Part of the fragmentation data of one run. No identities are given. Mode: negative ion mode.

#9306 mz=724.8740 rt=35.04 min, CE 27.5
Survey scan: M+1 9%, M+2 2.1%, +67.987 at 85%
91.9724: I = 87 / 91.9783: I = 60 / 112.9871: I = 100 / 124.0313: I = 44 / 248.9604: I = 75 / 359.7237: I = 43 / 512.1575: I = 43 / 601.0105: I = 40 / 686.0437: I = 47

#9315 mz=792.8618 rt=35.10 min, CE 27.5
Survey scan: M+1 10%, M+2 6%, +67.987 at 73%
91.9727: I = 90 / 91.9780: I = 77 / 112.9871: I = 88 / 194.9698: I = 44 / 219.0916: I = 38 / 232.8307: I = 50 / 248.9622: I = 100 / 337.0797: I = 49 / 360.0315: I = 45 / 548.8755: I = 48 / 560.7249: I = 50 / 587.7283: I = 52 / 599.3262: I = 54

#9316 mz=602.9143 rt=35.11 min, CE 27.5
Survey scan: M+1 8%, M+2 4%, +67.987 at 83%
91.9764: I = 100 / 110.1013: I = 36 / 112.9873: I = 34 / 115.9380: I = 32 / 144.1638: I = 36 / 471.1217: I = 34

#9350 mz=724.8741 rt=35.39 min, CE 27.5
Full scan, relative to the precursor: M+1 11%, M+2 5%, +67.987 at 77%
91.9724: I = 100 / 112.9873: I = 89 / 145.0300: I = 47 / 223.0639: I = 48 / 248.9607: I = 96 / 264.8282: I = 46

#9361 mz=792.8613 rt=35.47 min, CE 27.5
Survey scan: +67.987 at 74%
58.9013: I = 20 / 58.9051: I = 20 / 63.9783: I = 27 / 91.9756: I = 100 / 112.9872: I = 55 / 114.9563: I = 25 / 233.1189: I = 28 / 248.9602: I = 51 / 577.3868: I = 37

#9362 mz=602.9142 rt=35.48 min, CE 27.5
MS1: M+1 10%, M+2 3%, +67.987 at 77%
91.9725: I = 100 / 91.9783: I = 86 / 112.9874: I = 68 / 179.1691: I = 51 / 225.1157: I = 40 / 433.6539: I = 42

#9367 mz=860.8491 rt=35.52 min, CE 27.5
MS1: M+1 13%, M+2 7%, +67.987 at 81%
91.9780: I = 88 / 112.9526: I = 37 / 112.9873: I = 100 / 143.9109: I = 39 / 180.9731: I = 56 / 246.0251: I = 34 / 248.9601: I = 64 / 269.0283: I = 35

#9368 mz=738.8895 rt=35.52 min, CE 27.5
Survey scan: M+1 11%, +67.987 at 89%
59.9171: I = 43 / 91.9778: I = 100 / 220.0216: I = 45 / 379.7609: I = 40 / 380.4424: I = 50 / 539.5787: I = 51

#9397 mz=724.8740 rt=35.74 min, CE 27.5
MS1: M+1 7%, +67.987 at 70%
85.9815: I = 40 / 87.9544: I = 39 / 91.9739: I = 100 / 105.0144: I = 40 / 112.9873: I = 100 / 245.0702: I = 46 / 248.9621: I = 62

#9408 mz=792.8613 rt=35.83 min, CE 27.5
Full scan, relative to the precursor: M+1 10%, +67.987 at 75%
91.9749: I = 100 / 112.9869: I = 67 / 198.8035: I = 32 / 204.9067: I = 32 / 248.9611: I = 77 / 399.3111: I = 34 / 592.3543: I = 31

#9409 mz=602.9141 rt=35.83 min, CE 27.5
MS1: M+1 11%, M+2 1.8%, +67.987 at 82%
51.2073: I = 30 / 59.6818: I = 33 / 65.3306: I = 39 / 68.2316: I = 35 / 91.9763: I = 100 / 101.0984: I = 37 / 112.9876: I = 72 / 158.2885: I = 33 / 233.5668: I = 35 / 292.4735: I = 41

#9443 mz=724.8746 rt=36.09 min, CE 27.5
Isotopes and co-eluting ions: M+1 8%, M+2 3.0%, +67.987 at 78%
81.9139: I = 45 / 82.0625: I = 50 / 91.9730: I = 100 / 91.9789: I = 89 / 112.9881: I = 47 / 206.0607: I = 53 / 248.9619: I = 67 / 689.7214: I = 74

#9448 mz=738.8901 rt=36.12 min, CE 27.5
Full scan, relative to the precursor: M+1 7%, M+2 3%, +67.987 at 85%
72.0958: I = 32 / 91.9737: I = 100 / 91.9793: I = 62 / 110.1310: I = 29 / 112.9872: I = 62 / 144.0735: I = 31 / 248.9620: I = 52 / 361.3393: I = 31 / 416.7229: I = 38 / 630.0244: I = 32

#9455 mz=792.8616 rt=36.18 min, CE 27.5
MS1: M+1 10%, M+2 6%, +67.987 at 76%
66.0823: I = 31 / 81.0138: I = 32 / 91.9753: I = 100 / 100.9515: I = 41 / 112.9868: I = 63 / 138.8662: I = 36 / 167.1205: I = 39 / 180.9748: I = 43 / 248.9599: I = 63 / 302.9856: I = 47 / 459.1377: I = 38

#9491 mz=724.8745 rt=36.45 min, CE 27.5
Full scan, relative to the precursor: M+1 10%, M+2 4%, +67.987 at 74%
77.9791: I = 45 / 91.9724: I = 100 / 91.9785: I = 62 / 112.9871: I = 92 / 126.9341: I = 42 / 142.9321: I = 41 / 248.9629: I = 47 / 469.0738: I = 46 / 645.0936: I = 50

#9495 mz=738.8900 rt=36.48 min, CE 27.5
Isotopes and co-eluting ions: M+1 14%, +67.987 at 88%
91.9733: I = 100 / 262.9774: I = 42 / 552.6303: I = 37 / 648.8067: I = 38

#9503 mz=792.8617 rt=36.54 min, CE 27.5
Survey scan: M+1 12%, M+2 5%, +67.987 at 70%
91.9729: I = 100 / 103.9286: I = 45 / 112.9872: I = 89 / 210.0822: I = 56 / 248.9610: I = 90 / 261.1255: I = 50 / 271.1327: I = 45 / 359.9845: I = 54 / 397.9703: I = 57 / 543.3612: I = 50

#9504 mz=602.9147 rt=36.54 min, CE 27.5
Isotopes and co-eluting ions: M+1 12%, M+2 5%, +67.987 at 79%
91.9728: I = 100 / 91.9782: I = 91 / 112.9868: I = 48 / 180.1765: I = 47 / 305.0590: I = 47 / 317.2280: I = 53

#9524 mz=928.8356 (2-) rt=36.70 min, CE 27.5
138.6490: I = 5 / 153.2881: I = 5 / 154.0867: I = 6 / 157.9262: I = 5 / 162.1896: I = 5 / 180.9746: I = 20 / 205.1879: I = 7 / 248.9608: I = 100 / 316.9481: I = 81 / 357.2164: I = 9 / 384.9362: I = 38 / 452.9286: I = 16 / 1102.9006: I = 9 / 1107.9036: I = 11 / 1757.0923: I = 12

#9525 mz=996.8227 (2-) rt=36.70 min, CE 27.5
153.1149: I = 5 / 180.9744: I = 19 / 191.4254: I = 6 / 197.6255: I = 5 / 233.2119: I = 6 / 248.9607: I = 100 / 259.4445: I = 6 / 316.9480: I = 92 / 321.5510: I = 6 / 384.9356: I = 53 / 404.2118: I = 8 / 452.9237: I = 31 / 520.9122: I = 14 / 588.9009: I = 8

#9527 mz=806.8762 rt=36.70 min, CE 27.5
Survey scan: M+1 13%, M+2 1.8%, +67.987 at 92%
91.9759: I = 100 / 112.9871: I = 56 / 180.9741: I = 23 / 248.9603: I = 46 / 262.9749: I = 26 / 273.1087: I = 17 / 323.8711: I = 18 / 405.1614: I = 18 / 430.6873: I = 19 / 456.6633: I = 19 / 743.3441: I = 19

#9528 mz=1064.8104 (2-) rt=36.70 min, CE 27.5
148.8293: I = 6 / 170.4894: I = 5 / 180.9737: I = 14 / 248.9611: I = 89 / 316.9477: I = 100 / 384.9347: I = 56 / 452.9251: I = 26 / 512.7884: I = 10 / 520.9102: I = 27 / 588.6307: I = 9 / 588.8995: I = 14 / 826.7659: I = 11 / 895.0156: I = 13 / 1041.5496: I = 11 / 1727.6998: I = 12 / 1792.6193: I = 10

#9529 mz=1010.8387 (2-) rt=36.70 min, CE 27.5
143.4883: I = 7 / 180.9738: I = 24 / 227.8710: I = 9 / 232.4781: I = 10 / 248.9610: I = 100 / 262.9787: I = 13 / 287.9955: I = 10 / 316.9464: I = 65 / 330.9629: I = 39 / 384.9358: I = 31 / 386.3950: I = 10 / 398.9500: I = 17 / 452.9243: I = 21 / 666.8823: I = 14 / 959.8351: I = 13 / 1525.9968: I = 15

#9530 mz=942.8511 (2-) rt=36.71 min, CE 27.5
139.2604: I = 11 / 180.9736: I = 17 / 248.9612: I = 100 / 262.9778: I = 20 / 277.2328: I = 14 / 281.0692: I = 13 / 316.9484: I = 76 / 330.9641: I = 35 / 358.1188: I = 17 / 363.7635: I = 15 / 384.9331: I = 27 / 444.0640: I = 15 / 452.9231: I = 17 / 1204.1956: I = 19

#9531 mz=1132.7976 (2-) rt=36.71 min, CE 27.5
189.3298: I = 11 / 203.0763: I = 12 / 208.0678: I = 11 / 248.9609: I = 87 / 316.9482: I = 100 / 384.9352: I = 64 / 406.0743: I = 15 / 409.4675: I = 13 / 418.5903: I = 12 / 452.9243: I = 45 / 520.9088: I = 28 / 588.8973: I = 19 / 656.8782: I = 16 / 839.2151: I = 14 / 1080.4991: I = 16 / 1087.9026: I = 17 / 1682.1719: I = 16 / 1989.8883: I = 16

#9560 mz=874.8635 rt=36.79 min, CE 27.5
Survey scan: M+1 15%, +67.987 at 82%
87.1156: I = 40 / 91.9753: I = 100 / 112.9875: I = 77 / 143.9376: I = 39 / 248.9615: I = 52 / 285.8120: I = 44 / 458.5471: I = 46 / 493.3760: I = 52 / 504.8865: I = 52

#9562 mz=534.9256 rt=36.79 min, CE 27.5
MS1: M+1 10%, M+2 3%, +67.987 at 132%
50.5912: I = 32 / 51.1879: I = 30 / 54.1766: I = 35 / 60.1698: I = 38 / 75.0754: I = 37 / 86.3821: I = 37 / 89.6729: I = 45 / 91.9770: I = 100 / 112.2219: I = 38 / 116.5557: I = 43 / 461.0836: I = 42

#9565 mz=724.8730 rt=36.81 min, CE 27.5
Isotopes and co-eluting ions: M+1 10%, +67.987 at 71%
82.9296: I = 61 / 91.9733: I = 62 / 91.9779: I = 100 / 117.8446: I = 62 / 425.0570: I = 66 / 690.5596: I = 70

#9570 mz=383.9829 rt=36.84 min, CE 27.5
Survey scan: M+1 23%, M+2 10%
103.9221: I = 8 / 182.0162: I = 8 / 190.8483: I = 7 / 294.9948: I = 100 / 309.7113: I = 6 / 322.7713: I = 8 / 338.9854: I = 82

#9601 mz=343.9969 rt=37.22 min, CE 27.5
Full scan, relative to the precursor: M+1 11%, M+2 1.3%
91.9737: I = 17 / 103.9216: I = 19 / 162.1242: I = 17 / 164.9328: I = 15 / 174.0597: I = 17 / 256.0160: I = 35 / 300.0047: I = 100 / 343.9963: I = 55

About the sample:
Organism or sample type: Mus musculus
Acquired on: Thermo Q Exactive Orbitrap
Run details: material: blood plasma; treatment: dimethyl fumarate; medium: high-fat diet; chromatography: Reversed phase; Thermo Acclaim C30 (150 x 2.1mm,3um); diet: HFD
Project: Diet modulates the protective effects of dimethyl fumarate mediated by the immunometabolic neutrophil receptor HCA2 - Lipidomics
